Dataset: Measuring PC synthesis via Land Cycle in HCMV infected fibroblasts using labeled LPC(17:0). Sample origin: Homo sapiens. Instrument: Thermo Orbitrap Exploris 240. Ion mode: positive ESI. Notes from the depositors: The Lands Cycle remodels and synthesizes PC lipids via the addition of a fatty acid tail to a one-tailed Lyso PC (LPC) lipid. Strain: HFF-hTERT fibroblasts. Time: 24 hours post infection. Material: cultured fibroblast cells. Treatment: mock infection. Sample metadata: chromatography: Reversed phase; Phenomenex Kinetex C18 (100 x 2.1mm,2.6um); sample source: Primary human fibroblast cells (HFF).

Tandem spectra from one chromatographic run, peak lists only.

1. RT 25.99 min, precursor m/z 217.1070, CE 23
strong (>30%): 155.0701 217.1064
medium (5-30%): 172.9653 187.1114

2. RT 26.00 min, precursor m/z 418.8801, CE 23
strong (>30%): 61.9287 147.1454 192.1444 204.0190 393.6512

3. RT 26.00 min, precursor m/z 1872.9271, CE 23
strong (>30%): 163.0160 325.2661 442.7775 1053.2291 1209.9271 1210.1243 1429.6145

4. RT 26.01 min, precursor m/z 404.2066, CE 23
strong (>30%): 51.6765 52.4488 55.8215 59.6352 68.6928 72.3372 90.7969 96.6796 103.6546 111.1295 126.5775 182.6456 227.1765 292.4080

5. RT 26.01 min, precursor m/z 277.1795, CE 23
strong (>30%): 277.1797
medium (5-30%): 67.0577 115.9090 195.0733 208.8711 212.1206

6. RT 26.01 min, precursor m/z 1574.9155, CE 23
strong (>30%): 183.5425 252.3711 254.0223 423.9699 466.0275 654.6388 819.1821 1072.4978 1172.5039 1243.3033 1376.3202

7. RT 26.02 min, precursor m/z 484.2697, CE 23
strong (>30%): 122.0139 149.9755 153.9535 264.7394 267.1790 378.1052

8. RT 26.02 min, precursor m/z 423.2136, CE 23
strong (>30%): 423.2134
medium (5-30%): 74.0536 97.1201 108.9432 109.0136 157.1060 202.0890 340.7146 361.3781 373.9800 406.7221

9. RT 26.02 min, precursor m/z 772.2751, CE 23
strong (>30%): 81.1125 202.0888 280.7155 369.7974 416.3430 572.8462 710.0861

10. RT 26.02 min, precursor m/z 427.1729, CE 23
strong (>30%): 427.1728
medium (5-30%): 212.2538 303.8955 308.0938

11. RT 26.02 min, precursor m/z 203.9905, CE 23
strong (>30%): 203.9904
medium (5-30%): 69.9955 125.8620 132.9806 172.1413 193.1415

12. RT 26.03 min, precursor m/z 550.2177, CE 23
strong (>30%): 69.0823 108.8909 161.8292 218.1848 219.2198 220.0168 331.2362 414.3304 439.2881 516.1033

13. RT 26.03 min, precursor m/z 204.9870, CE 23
strong (>30%): 204.9869
medium (5-30%): 80.9010 88.9781 139.1843 157.1125

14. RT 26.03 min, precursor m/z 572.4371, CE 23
strong (>30%): 133.0859 161.8178 202.0891 235.8658 236.8999 258.8145 529.7654

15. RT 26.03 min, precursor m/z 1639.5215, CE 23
strong (>30%): 151.1066 287.2973 428.8521 433.6395 433.7945 536.7566 908.6272 1018.6268 1467.6447

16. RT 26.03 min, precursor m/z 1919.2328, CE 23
strong (>30%): 190.2018 202.0892 211.4599 374.2209 695.9943 1225.9370

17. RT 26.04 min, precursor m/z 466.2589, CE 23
strong (>30%): 59.8968 62.0533 89.0836 118.8664 425.8581

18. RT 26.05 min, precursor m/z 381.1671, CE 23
strong (>30%): 381.1673
medium (5-30%): 69.7053 73.2113 83.4918 88.0706 97.2613 104.2937 112.7036 207.7205 317.2708

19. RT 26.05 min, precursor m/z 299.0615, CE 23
strong (>30%): 79.9082 277.3464 281.0524 299.0629

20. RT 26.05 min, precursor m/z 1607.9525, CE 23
strong (>30%): 173.8587 185.7104 199.5706 202.0889 248.0678 259.7839 281.5202 309.9848 355.1942 465.5487 626.9087 968.6677 1027.8828 1383.1519

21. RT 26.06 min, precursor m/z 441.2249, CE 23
strong (>30%): 441.2246
medium (5-30%): 136.2388
weak (<5%): 53.5444 55.0965 91.7103 96.6111 112.0322 120.6125 208.4968

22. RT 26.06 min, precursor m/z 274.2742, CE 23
strong (>30%): 274.2738
medium (5-30%): 59.2546 62.0388 84.4750 185.4537 198.6667

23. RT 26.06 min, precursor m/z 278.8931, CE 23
strong (>30%): 110.0353 150.0426 185.1539

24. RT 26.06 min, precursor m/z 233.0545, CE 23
strong (>30%): 233.0542
medium (5-30%): 66.0704 84.9803 205.0363

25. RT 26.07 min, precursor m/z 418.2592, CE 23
strong (>30%): 64.8919 78.8819 126.9147 193.8623 198.1980 204.1662 210.7506 231.1630 332.2044 350.8924 366.7229

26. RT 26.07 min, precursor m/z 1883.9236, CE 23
strong (>30%): 310.1452 369.5267 388.0645 1614.5137

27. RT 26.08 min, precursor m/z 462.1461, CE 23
strong (>30%): 56.9122 66.5175 86.5472 104.4561 107.2042 111.7551 142.7646 168.0872 187.7485 215.4365 277.4881 328.1042

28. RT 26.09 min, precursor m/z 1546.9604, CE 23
strong (>30%): 160.4952 202.0890 252.5957 295.5108 296.1030 619.1512 672.5459 809.4433 1215.9752 1496.0044

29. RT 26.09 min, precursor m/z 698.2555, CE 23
strong (>30%): 74.0032 80.9475 225.7561 239.0952 269.0341 295.1033 369.1212 392.9010 429.7378 438.9695 459.2059

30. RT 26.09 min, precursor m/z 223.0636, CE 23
strong (>30%): 223.0640
medium (5-30%): 66.0911 77.9396 109.0219 207.0340

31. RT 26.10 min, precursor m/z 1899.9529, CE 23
strong (>30%): 156.1142 167.3655 202.0890 258.1325 307.1118 529.3115 549.1244 786.2504 1111.8148 1509.3982

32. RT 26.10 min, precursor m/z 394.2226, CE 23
strong (>30%): 60.9336 88.9778 163.9427 208.8241 309.7567

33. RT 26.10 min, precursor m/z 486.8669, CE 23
strong (>30%): 141.1570 192.9598 304.6798 324.0871 420.1682

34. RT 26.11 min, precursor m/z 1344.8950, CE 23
strong (>30%): 196.8731 203.0484 225.7915 310.0778 434.8926 699.7096 774.2080 1047.8831 1221.8546

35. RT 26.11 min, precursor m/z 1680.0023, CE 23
strong (>30%): 153.7320 202.0889 222.1697 752.5112 755.3615 847.5870 1428.1362 1470.2305

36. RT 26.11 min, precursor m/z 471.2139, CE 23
strong (>30%): 202.0657 471.2152
medium (5-30%): 63.0611 72.9614 106.1402 107.0611 108.9151 237.0889

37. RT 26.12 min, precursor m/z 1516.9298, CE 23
strong (>30%): 202.0890 265.7351 337.0588 375.5088 566.3925 941.4691 1021.5651 1354.9554

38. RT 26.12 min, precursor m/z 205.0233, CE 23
strong (>30%): 204.9869 205.0234
medium (5-30%): 205.1227 205.1584

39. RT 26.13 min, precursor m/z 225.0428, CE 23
strong (>30%): 225.0426
medium (5-30%): 96.9809 98.0866

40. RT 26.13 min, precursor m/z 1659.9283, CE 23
strong (>30%): 404.6213 457.2321 738.1195

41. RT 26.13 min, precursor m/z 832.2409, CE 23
strong (>30%): 355.0699
medium (5-30%): 89.0633 141.8965 144.1801 159.9640 239.0950 274.8925 281.0520 295.1035 299.0618 351.9404 359.0311 415.0367 429.0898 430.7687 767.3641 803.2552

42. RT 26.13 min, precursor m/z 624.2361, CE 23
strong (>30%): 68.9864 69.9889 88.9782 179.0798 262.9862 295.1036

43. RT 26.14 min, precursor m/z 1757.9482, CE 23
strong (>30%): 210.3163 792.5152 1480.6415 1485.5989 1599.1936

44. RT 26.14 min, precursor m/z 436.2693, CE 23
strong (>30%): 51.0326 202.0891 227.1490 326.1583 406.3680

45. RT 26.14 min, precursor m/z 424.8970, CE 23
strong (>30%): 104.9547 172.9135 182.1701 202.0658 262.7250

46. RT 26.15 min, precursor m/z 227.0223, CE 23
strong (>30%): 62.4976 62.6702 66.0943 72.8209 100.7986 105.4957 131.9624 197.0074

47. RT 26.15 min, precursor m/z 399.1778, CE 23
strong (>30%): 399.1776
weak (<5%): 134.1474 151.1842 199.2043 208.8390 290.6802 339.2906

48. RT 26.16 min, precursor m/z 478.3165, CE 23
strong (>30%): 51.9964 136.9229 331.0725 370.0909

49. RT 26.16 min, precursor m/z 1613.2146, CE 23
strong (>30%): 165.3163 172.5447 187.2376 239.2198 264.3242 307.6130 376.3180 410.9152 729.9327 1132.7109 1240.9823 1491.1477

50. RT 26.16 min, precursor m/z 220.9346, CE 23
strong (>30%): 90.9767
medium (5-30%): 75.0737 80.8817 85.0286 108.8517 165.0540 179.0842 206.0231

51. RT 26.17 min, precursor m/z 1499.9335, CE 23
strong (>30%): 202.0657 225.8649 296.2458 326.7546 348.6943 541.5142 1020.8215

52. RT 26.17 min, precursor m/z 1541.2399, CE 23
strong (>30%): 169.9707 170.7873 329.4404 380.3481 403.9924 443.0772 445.2802 902.5264

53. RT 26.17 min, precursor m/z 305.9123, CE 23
strong (>30%): 59.7612 75.6724 93.1457 96.3256 114.2026 142.2032 193.7272 299.9010

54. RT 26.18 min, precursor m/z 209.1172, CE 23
strong (>30%): 135.0804 209.1173

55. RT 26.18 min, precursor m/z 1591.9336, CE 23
strong (>30%): 235.9810 309.6666 383.8096 1001.5894

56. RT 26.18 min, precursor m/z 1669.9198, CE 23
strong (>30%): 189.5051 189.5158 195.0356 395.6100

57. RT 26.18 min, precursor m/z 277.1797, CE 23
strong (>30%): 277.1797
medium (5-30%): 88.9784 125.9333 189.8218 202.0657 225.0221 235.1695

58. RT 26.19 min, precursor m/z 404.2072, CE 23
strong (>30%): 204.9272 256.1779 273.8995 275.9662

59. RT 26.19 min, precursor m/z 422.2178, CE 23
strong (>30%): 67.2168 74.7345 75.0675 77.1199 81.2512 92.6134 115.5649 167.0422 420.1909

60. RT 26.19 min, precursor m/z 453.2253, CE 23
strong (>30%): 57.9197 282.9091 453.2242
medium (5-30%): 102.0879 105.0606 126.1048 195.0819 215.0991 224.8112 326.0874

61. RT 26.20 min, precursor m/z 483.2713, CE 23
strong (>30%): 66.9180 87.0608 195.0501 236.2882 274.1306

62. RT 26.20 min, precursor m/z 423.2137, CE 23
strong (>30%): 423.2142
medium (5-30%): 53.9918 71.9391 79.9035 105.8566 108.9538 393.1292

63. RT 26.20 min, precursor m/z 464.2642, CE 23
strong (>30%): 57.1510 66.2987 77.3551 84.6059 98.5749 154.6006 162.0931 214.4463 219.5548 347.4816
